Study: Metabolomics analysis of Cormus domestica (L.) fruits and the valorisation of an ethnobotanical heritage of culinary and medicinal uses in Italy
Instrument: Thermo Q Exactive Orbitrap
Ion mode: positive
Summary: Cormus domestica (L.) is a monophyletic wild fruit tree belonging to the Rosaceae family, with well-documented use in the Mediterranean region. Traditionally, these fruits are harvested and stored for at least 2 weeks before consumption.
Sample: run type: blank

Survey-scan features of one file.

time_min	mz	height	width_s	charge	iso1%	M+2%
0.03	163.0600	1.2e6	255	-	-	-
0.03	113.0232	8.5e5	200	-	-	-
0.06	118.9673	4.5e5	179	-	-	-
0.06	172.9922	1.6e6	25	-	-	-
0.07	117.9796	5.7e5	173	-	-	-
0.07	114.9714	5.1e5	24	-	-	-
0.07	161.9695	1.7e6	197	-	-	-
0.16	103.0389	9.2e5	196	-	-	-
0.17	143.0337	1.0e6	17	-	-	-
0.19	109.0284	9.0e5	277	-	-	-
0.20	371.1011	3.0e5	200	-	-	-
0.22	124.0967	3.6e5	23	-	-	-
0.22	153.0543	2.9e5	3	-	-	-
0.25	153.0545	2.9e5	4	-	-	-
0.30	153.0543	2.7e5	3	-	-	-
0.35	153.0545	2.7e5	3	-	-	-
0.37	97.0284	1.7e6	261	-	-	-
0.37	136.9530	1.2e6	30	-	-	-
0.37	143.0337	1.1e6	7	-	-	-
0.38	198.9847	2.3e6	2	-	-	-
0.38	203.0160	1.0e6	2	-	-	-
0.38	189.0004	9.2e5	2	-	-	-
0.38	251.0340	3.7e5	2	-	-	-
0.38	184.9692	3.4e5	2	-	-	-
0.38	233.0234	3.0e5	2	-	-	-
0.38	185.0056	2.8e5	2	-	-	-
0.39	158.0027	1.7e6	2	-	-	-
0.39	106.9918	1.5e6	2	-	-	-
0.39	134.0391	1.4e6	2	-	-	-
0.39	152.9972	1.4e6	2	-	-	-
0.39	195.0262	8.8e5	2	-	-	-
0.39	120.0235	8.1e5	2	-	-	-
0.39	130.0078	8.1e5	2	-	-	-
0.39	97.0075	6.5e5	3	-	-	-
0.39	78.9969	3.3e5	2	-	-	-
0.39	162.0339	2.6e5	2	-	-	-
0.39	177.0336	2.6e5	2	-	-	-
0.39	107.0282	7.8e5	2	-	-	-
0.39	148.0183	4.3e5	2	-	-	-
0.40	132.9025	1.5e6	2	-	-	-
0.40	147.0136	1.2e6	3	-	-	-
0.40	247.0123	8.2e5	3	-	-	-
0.40	109.9785	7.6e5	2	-	-	-
0.40	208.9547	4.9e5	2	-	-	-
0.40	146.9441	4.5e5	4	-	-	-
0.40	178.9635	4.4e5	25	-	-	-
0.40	172.9425	4.1e5	2	-	-	-
0.40	190.9792	3.2e5	4	-	-	-
0.40	90.5258	2.7e5	1	-	-	-
0.40	200.9127	2.6e6	2	-	-	-
0.40	158.0123	2.4e6	2	-	-	-
0.40	113.0188	2.2e6	2	-	-	-
0.40	86.9926	2.2e6	2	1	12	29
0.40	141.0136	2.1e6	2	-	-	-
0.40	160.9597	2.1e6	8	-	-	-
0.40	265.0229	2.0e6	2	-	-	-
0.40	166.9863	2.0e6	2	-	-	-
0.40	191.0225	1.9e6	2	-	-	-
0.40	180.9014	1.9e6	2	-	-	-
0.40	153.0070	1.8e6	2	-	-	-
0.40	128.0191	1.8e6	2	1	10	15
0.40	179.9026	1.8e6	2	-	-	-
0.40	106.9630	1.7e6	2	-	-	-
0.40	154.9072	1.7e6	2	-	-	-
0.40	155.0292	1.7e6	2	-	-	-
0.40	181.0018	1.6e6	2	-	-	-
0.40	177.0068	1.4e6	2	-	-	-
0.40	142.0348	1.4e6	2	-	-	-
0.40	162.9585	1.4e6	3	-	-	-
0.40	138.9913	1.3e6	2	-	-	-
0.40	137.0293	1.3e6	2	-	-	-
0.40	174.9754	1.3e6	3	1	13	32
0.40	171.9916	1.1e6	2	-	-	-
0.40	214.9283	1.1e6	2	-	-	-
0.40	132.9981	9.9e5	2	-	-	-
0.40	88.9524	9.8e5	2	-	-	-
0.40	228.9077	9.0e5	2	-	-	-
0.40	232.9279	8.5e5	2	-	-	-
0.40	114.4836	8.3e5	2	-	-	-
0.40	123.0031	7.5e5	2	-	-	-
0.40	110.0086	7.4e5	2	-	-	-
0.40	150.9131	7.4e5	2	-	-	-
0.40	126.9366	6.8e5	4	-	-	-
0.40	123.0137	6.7e5	3	-	-	-
0.40	178.9014	6.6e5	2	-	-	-
0.40	151.0450	6.3e5	2	-	-	-
0.40	214.9173	6.2e5	2	-	-	-
0.40	107.4758	5.9e5	2	-	-	-
0.40	98.4705	5.7e5	2	-	-	-
0.40	174.9914	5.0e5	2	-	-	-
0.40	165.0242	5.0e5	2	-	-	-
0.40	223.9286	4.9e5	2	-	-	-
0.40	108.9581	4.7e5	30	-	-	-
0.40	256.8944	4.5e5	2	-	-	-
0.40	168.9231	4.5e5	2	-	-	-
0.40	105.4783	4.3e5	2	-	-	-
0.40	246.9435	4.3e5	1	-	-	-
0.40	149.9717	4.3e5	4	-	-	-
0.40	199.9133	4.0e5	2	-	-	-
0.40	164.9288	3.7e5	2	-	-	-
